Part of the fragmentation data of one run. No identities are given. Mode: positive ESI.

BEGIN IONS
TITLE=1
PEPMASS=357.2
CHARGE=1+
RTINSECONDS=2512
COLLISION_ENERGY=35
153.1 3
189.2 5
219.1 8
233.2 2
237.1 7
241.1 11
259.2 10
283.1 4
285.1 14
297.2 11
299.2 2
301.1 62
315.1 24
339.2 100
END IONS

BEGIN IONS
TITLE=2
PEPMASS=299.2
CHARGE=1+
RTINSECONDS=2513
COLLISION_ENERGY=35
137.1 2
175.1 9
243.1 100
281.2 1
END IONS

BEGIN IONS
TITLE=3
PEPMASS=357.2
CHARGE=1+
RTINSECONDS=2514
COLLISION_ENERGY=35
153.1 8
171.2 3
189.1 16
219.1 9
237.2 7
241.1 10
259.1 9
269.1 2
283.1 4
285.1 16
297.2 12
301.1 67
315.2 25
339.2 100
END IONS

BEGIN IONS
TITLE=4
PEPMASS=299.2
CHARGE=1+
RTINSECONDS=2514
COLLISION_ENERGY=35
137.1 1
175.2 8
243.1 100
281.2 1
END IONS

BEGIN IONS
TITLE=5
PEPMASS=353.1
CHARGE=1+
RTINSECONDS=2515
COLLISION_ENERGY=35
283.1 12
325.1 22
335.1 100
353.0 3
END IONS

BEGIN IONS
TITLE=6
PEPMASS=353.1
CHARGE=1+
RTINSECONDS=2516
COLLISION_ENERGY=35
283.1 12
325.2 23
335.1 100
353.0 3
END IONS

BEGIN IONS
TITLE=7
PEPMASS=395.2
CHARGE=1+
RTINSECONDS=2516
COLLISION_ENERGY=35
203.2 3
205.2 2
217.2 1
271.1 4
285.2 2
307.2 6
321.2 1
325.3 2
327.3 3
339.2 100
363.2 6
377.3 5
END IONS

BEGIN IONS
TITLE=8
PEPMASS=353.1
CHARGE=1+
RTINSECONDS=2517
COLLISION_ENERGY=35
283.2 12
325.1 22
335.1 100
353.1 3
END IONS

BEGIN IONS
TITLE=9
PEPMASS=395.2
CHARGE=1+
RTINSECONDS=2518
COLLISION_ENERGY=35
203.2 3
205.2 2
271.2 4
285.2 2
307.3 6
321.2 1
325.2 2
327.3 3
339.2 100
363.2 6
377.3 5
END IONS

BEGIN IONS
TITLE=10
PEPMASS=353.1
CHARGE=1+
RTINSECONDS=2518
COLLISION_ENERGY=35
283.1 11
325.1 21
335.1 100
353.1 3
END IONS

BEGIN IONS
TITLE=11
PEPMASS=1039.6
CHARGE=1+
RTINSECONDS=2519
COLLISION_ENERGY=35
685.3 21
710.4 24
713.3 83
729.3 42
731.3 51
867.4 62
877.5 25
924.5 32
937.6 33
941.5 100
949.7 24
953.4 28
993.6 38
1021.6 73
END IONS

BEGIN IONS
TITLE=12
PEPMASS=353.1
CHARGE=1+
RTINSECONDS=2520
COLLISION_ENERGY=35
283.1 11
325.2 22
335.1 100
353.0 3
END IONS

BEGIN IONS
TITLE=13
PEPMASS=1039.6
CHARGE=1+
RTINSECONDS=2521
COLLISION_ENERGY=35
697.5 30
713.3 46
727.1 28
729.4 92
731.3 22
867.6 100
877.5 43
911.7 20
941.4 74
952.3 23
953.5 94
967.6 26
969.9 21
1021.4 52
END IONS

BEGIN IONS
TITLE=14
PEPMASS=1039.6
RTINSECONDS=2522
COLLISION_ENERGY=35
713.3 57
729.5 72
741.5 36
855.3 31
867.6 100
877.5 47
911.8 35
915.5 34
925.6 40
941.6 90
953.5 82
983.4 31
993.6 32
1021.2 95
END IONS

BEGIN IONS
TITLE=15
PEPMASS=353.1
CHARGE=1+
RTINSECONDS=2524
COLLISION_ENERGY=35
243.3 1
261.3 4
283.1 12
295.2 2
297.1 4
325.1 23
335.1 100
353.1 3
END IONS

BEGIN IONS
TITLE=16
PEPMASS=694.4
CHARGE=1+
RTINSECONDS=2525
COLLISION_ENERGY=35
465.3 26
466.3 57
467.3 22
469.3 88
470.2 100
482.2 15
497.2 19
515.0 15
637.5 19
638.3 95
657.9 20
659.2 19
676.3 87
677.3 39
END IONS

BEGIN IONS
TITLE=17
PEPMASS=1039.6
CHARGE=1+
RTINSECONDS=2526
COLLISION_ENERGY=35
695.4 37
711.4 26
713.3 48
715.5 30
727.5 31
729.3 82
741.4 32
855.6 40
867.4 100
877.5 82
941.5 31
953.5 72
993.1 32
1021.4 87
END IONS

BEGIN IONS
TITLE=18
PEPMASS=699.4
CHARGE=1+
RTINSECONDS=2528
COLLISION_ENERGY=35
347.1 2
365.2 5
421.2 3
537.3 100
538.4 8
END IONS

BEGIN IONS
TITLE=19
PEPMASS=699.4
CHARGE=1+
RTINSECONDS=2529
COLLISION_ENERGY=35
347.2 2
353.1 1
365.2 5
421.2 3
537.3 100
538.3 7
681.2 1
END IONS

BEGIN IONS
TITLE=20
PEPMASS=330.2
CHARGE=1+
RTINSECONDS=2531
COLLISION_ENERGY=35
205.1 2
206.2 3
241.1 3
242.1 7
246.2 4
256.1 2
271.3 3
272.3 14
273.3 31
274.2 100
288.2 2
298.3 8
312.2 11
END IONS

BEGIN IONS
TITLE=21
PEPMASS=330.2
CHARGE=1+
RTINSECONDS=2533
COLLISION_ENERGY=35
205.2 2
206.2 4
241.2 3
242.3 7
246.2 4
256.2 2
271.2 2
272.2 13
273.2 31
274.1 100
288.2 2
298.1 8
312.2 10
END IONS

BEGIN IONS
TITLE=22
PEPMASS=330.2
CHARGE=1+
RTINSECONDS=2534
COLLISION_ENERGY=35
205.1 2
206.1 4
241.1 2
242.2 7
245.2 1
246.2 3
256.2 2
271.2 3
272.3 14
273.2 25
274.2 100
288.2 2
298.2 8
312.2 10
END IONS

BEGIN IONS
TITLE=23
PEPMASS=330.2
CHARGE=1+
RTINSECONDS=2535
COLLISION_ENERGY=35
205.2 2
206.2 4
241.1 2
242.2 6
245.2 1
246.2 3
256.3 2
271.2 3
272.2 14
273.1 25
274.1 100
288.3 2
298.2 8
312.2 9
END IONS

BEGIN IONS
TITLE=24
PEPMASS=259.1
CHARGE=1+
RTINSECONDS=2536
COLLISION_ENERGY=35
103.2 1
105.0 100
127.1 25
133.0 59
135.1 2
227.1 2
241.1 4
END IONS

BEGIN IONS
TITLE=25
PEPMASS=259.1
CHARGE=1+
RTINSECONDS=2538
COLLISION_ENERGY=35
105.1 100
127.1 27
133.0 63
135.1 2
227.1 2
241.1 4
END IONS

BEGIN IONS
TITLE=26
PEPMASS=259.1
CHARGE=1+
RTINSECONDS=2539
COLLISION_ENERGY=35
105.1 100
127.0 25
133.0 62
135.0 1
227.1 1
241.1 3
END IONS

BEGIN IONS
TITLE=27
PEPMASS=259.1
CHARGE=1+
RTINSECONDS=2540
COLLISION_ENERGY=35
105.1 100
127.0 23
133.1 60
135.2 1
241.1 4
END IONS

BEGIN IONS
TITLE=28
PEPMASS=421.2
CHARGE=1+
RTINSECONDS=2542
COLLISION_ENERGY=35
297.3 2
352.1 2
353.2 1
361.1 100
END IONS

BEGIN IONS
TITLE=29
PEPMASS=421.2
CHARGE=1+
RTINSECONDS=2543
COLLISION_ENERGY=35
297.3 1
352.1 1
353.1 1
361.2 100
365.2 1
END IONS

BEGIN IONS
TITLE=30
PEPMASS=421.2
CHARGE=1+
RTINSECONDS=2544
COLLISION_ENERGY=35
297.3 2
352.0 1
353.3 1
361.2 100
365.2 1
END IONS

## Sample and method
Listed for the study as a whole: Glycyrrhiza glabra, Glycyrrhiza pallidiflora, Glycyrrhiza uralensis
MS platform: LTQ-FT (Thermo Fisher Scientific)
Sample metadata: isolate: KDRI2022_SE34_GG0001; organism: Glycyrrhiza glabra; tissue: leaf
Data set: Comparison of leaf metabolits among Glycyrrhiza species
